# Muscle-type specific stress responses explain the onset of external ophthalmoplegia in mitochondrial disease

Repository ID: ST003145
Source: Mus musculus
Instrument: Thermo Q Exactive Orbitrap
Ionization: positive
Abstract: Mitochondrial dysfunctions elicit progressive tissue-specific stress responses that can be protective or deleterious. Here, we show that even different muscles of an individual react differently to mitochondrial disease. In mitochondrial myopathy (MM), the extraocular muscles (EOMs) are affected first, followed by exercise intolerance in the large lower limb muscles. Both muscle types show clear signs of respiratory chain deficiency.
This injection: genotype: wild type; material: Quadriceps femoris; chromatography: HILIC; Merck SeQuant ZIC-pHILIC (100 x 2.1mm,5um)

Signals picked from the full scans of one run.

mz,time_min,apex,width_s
114.066,3.15,1.9e6,29
123.051,3.15,1.3e6,21
123.051,3.15,1.1e6,6
124.052,3.15,1.0e6,19
81.045,3.15,9.7e5,35
106.029,3.15,1.3e5,12
371.315,3.21,1.1e5,34
303.074,3.23,4.4e5,29
242.113,3.23,1.1e5,29
59.061,3.25,6.5e5,7
74.060,3.25,3.4e5,12
123.051,3.27,1.2e6,13
197.173,3.29,2.0e5,31
273.189,3.31,3.0e5,35
83.056,3.31,1.1e5,26
105.042,3.31,8.3e4,45
69.045,3.35,1.2e6,7
74.060,3.35,2.6e5,19
196.170,3.37,1.1e6,45
123.019,3.37,3.6e5,31
106.029,3.37,1.9e5,14
104.071,3.40,1.3e6,22
59.061,3.40,7.1e5,18
74.071,3.40,5.0e5,16
95.060,3.40,2.2e5,59
123.079,3.40,1.0e5,9
272.186,3.42,1.8e6,41
123.051,3.52,1.4e6,19
60.056,3.52,1.1e5,21
104.107,3.54,1.9e5,8
117.091,3.54,9.2e4,62
442.337,3.54,8.9e4,34
215.126,3.56,1.5e5,9
147.055,3.56,9.7e4,42
212.149,3.56,9.6e4,7
102.055,3.56,7.8e4,48
313.176,3.58,2.4e5,9
367.269,3.58,9.3e4,28
404.243,3.58,9.2e4,8
309.227,3.60,4.8e5,34
241.155,3.60,3.7e5,28
193.134,3.60,3.0e5,18
332.186,3.60,1.5e5,12
165.091,3.60,9.9e4,19
114.066,3.62,1.8e6,19
144.982,3.62,1.5e6,7
244.264,3.62,8.3e5,21
146.980,3.62,7.0e5,7
125.071,3.62,3.9e5,23
227.175,3.62,3.3e5,6
284.197,3.62,3.0e5,11
204.196,3.62,2.6e5,26
214.253,3.62,2.3e5,5
258.279,3.62,1.7e5,8
252.189,3.62,1.2e5,22
160.133,3.62,1.2e5,4
190.180,3.64,2.1e6,6
246.206,3.64,2.0e6,8
182.154,3.64,1.5e6,6
216.232,3.64,1.1e6,7
62.060,3.64,4.0e5,7
249.127,3.64,2.3e5,4
330.202,3.66,2.0e6,5
239.139,3.66,1.9e6,12
358.207,3.66,1.7e6,5
100.076,3.66,1.5e6,7
239.106,3.66,1.5e6,5
288.217,3.66,1.4e6,6
399.260,3.66,1.4e6,5
85.065,3.66,1.4e6,5
263.139,3.66,1.3e6,5
146.081,3.66,1.0e6,15
402.233,3.66,9.1e5,5
184.170,3.66,7.8e5,7
134.081,3.66,7.8e5,6
267.134,3.66,7.0e5,5
144.066,3.66,6.8e5,7
204.123,3.66,6.7e5,6
281.149,3.66,6.2e5,5
57.070,3.66,5.3e5,6
202.486,3.66,5.1e5,5
176.074,3.66,5.1e5,3
187.096,3.66,5.1e5,8
361.187,3.66,4.6e5,5
216.159,3.66,3.8e5,7
275.197,3.66,3.3e5,6
57.069,3.66,3.1e5,9
158.117,3.66,3.0e5,6
146.118,3.66,3.0e5,11
234.134,3.66,2.9e5,8
184.133,3.66,2.5e5,5
306.181,3.66,2.4e5,9
110.060,3.66,1.6e5,7
95.024,3.66,1.3e5,27
188.128,3.68,2.1e6,5
233.150,3.68,1.7e6,6
170.118,3.68,1.5e6,5
192.069,3.68,1.5e6,5
176.038,3.68,1.5e6,5
302.171,3.68,1.4e6,5
